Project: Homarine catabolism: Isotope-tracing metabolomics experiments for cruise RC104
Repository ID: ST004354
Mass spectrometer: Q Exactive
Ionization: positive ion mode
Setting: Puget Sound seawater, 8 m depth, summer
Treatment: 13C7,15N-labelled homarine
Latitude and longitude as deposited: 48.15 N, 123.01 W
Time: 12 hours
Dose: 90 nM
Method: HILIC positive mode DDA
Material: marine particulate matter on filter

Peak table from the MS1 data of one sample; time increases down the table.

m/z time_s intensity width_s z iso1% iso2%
195.9829 1410 1.2e4 10 - - -
346.8586 1410 9.8e3 32 - - -
261.9127 1410 7.5e3 18 - - -
102.0223 1411 3.5e4 45 - - -
143.0301 1411 2.2e4 42 - - -
218.9488 1411 1.8e4 29 - - -
96.0240 1411 1.8e4 32 - - -
327.9176 1411 1.2e4 37 - - -
264.9093 1411 9.3e3 45 - - -
120.0327 1411 9.2e3 34 - - -
200.9506 1411 8.7e3 113 - - -
98.0604 1411 7.6e3 15 - - -
469.8217 1411 6.8e3 13 - - -
244.9345 1413 1.7e4 17 - - -
134.0125 1413 1.6e4 45 - - -
118.0351 1414 5.0e4 49 - - -
90.5263 1414 4.0e4 18 - - -
194.9403 1414 1.4e4 36 - - -
264.9336 1414 1.2e4 14 - - -
200.0342 1414 1.2e4 30 - - -
453.8443 1414 1.2e4 43 - - -
159.0614 1414 7.9e3 18 - - -
260.9120 1416 6.0e4 33 - - -
302.8687 1416 4.5e4 25 - - -
280.9112 1416 3.2e4 17 - - -
236.0741 1416 2.8e4 38 - - -
368.8405 1416 2.4e4 16 - - -
300.9044 1416 2.2e4 12 - - -
343.8953 1416 1.9e4 22 - - -
304.9017 1416 1.7e4 15 - - -
284.8671 1416 1.3e4 20 - - -
412.8302 1416 1.2e4 15 - - -
97.0080 1416 1.1e4 28 - - -
196.9668 1416 8.1e3 21 - - -
91.0547 1416 8.1e3 15 - - -
158.1539 1416 7.7e3 21 - - -
326.8836 1417 3.5e4 14 - - -
77.0392 1417 3.0e4 33 - - -
434.8122 1417 2.5e4 11 - - -
95.0400 1417 1.9e4 53 - - -
262.9095 1417 1.1e4 26 - - -
90.0555 1417 8.8e3 50 - - -
88.0227 1417 7.8e3 12 - - -
159.0077 1418 4.2e4 53 - - -
392.8553 1418 2.1e4 12 - - -
342.8613 1418 1.4e4 9 - - -
284.9269 1418 1.4e4 11 - - -
436.8451 1418 1.3e4 8 - - -
346.8829 1418 9.3e3 12 - - -
344.8942 1418 6.9e3 8 - - -
630.7622 1418 6.9e3 6 - - -
458.8272 1420 2.2e4 12 - - -
137.0501 1420 1.5e4 56 - - -
474.8046 1420 1.2e4 12 - - -
366.8762 1420 1.1e4 8 - - -
117.1025 1420 1.0e4 41 - - -
127.1119 1420 8.7e3 9 - - -
350.8985 1420 8.1e3 5 - - -
564.7915 1421 1.2e4 11 - - -
213.9246 1421 1.0e4 6 - - -
132.1496 1421 9.2e3 12 - - -
128.0707 1421 7.2e3 19 - - -
125.0687 1422 2.3e4 15 - - -
99.9710 1422 2.2e4 49 - - -
95.0860 1422 1.2e4 32 - - -
399.8545 1422 8.7e3 6 - - -
670.7556 1422 7.6e3 5 - - -
671.8303 1423 2.1e4 16 - - -
228.1050 1423 1.5e4 20 - - -
640.8300 1423 1.4e4 9 - - -
652.7571 1423 9.7e3 8 - - -
608.7934 1423 9.6e3 8 - - -
95.0189 1423 7.8e3 10 - - -
124.0438 1425 4.1e4 7 - - -
142.9385 1425 2.3e4 8 - - -
214.9006 1425 1.8e4 26 - - -
186.1852 1425 1.1e4 71 - - -
140.1263 1425 1.0e4 61 - - -
570.8083 1425 9.9e3 9 - - -
148.1120 1425 9.1e3 17 - - -
261.1432 1426 3.6e4 44 - - -
118.1228 1426 2.1e4 21 - - -
850.7849 1426 2.1e4 11 - - -
112.0998 1426 1.5e4 127 - - -
116.0821 1426 1.4e4 23 - - -
144.9003 1426 1.2e4 7 - - -
90.1112 1426 1.1e4 47 - - -
586.7857 1426 9.6e3 9 - - -
100.9793 1426 9.5e3 11 - - -
149.1172 1426 9.0e3 8 - - -
160.9647 1426 8.4e3 12 - - -
123.0072 1427 3.5e4 21 - - -
129.3320 1427 2.1e4 10 - - -
682.8212 1427 1.9e4 8 - - -
140.0168 1427 1.5e4 13 - - -
117.9814 1427 1.4e4 33 - - -
157.1335 1427 1.3e4 26 - - -
651.8207 1427 1.1e4 9 - - -
199.0534 1427 8.3e3 9 - - -
755.8117 1429 2.0e4 9 - - -
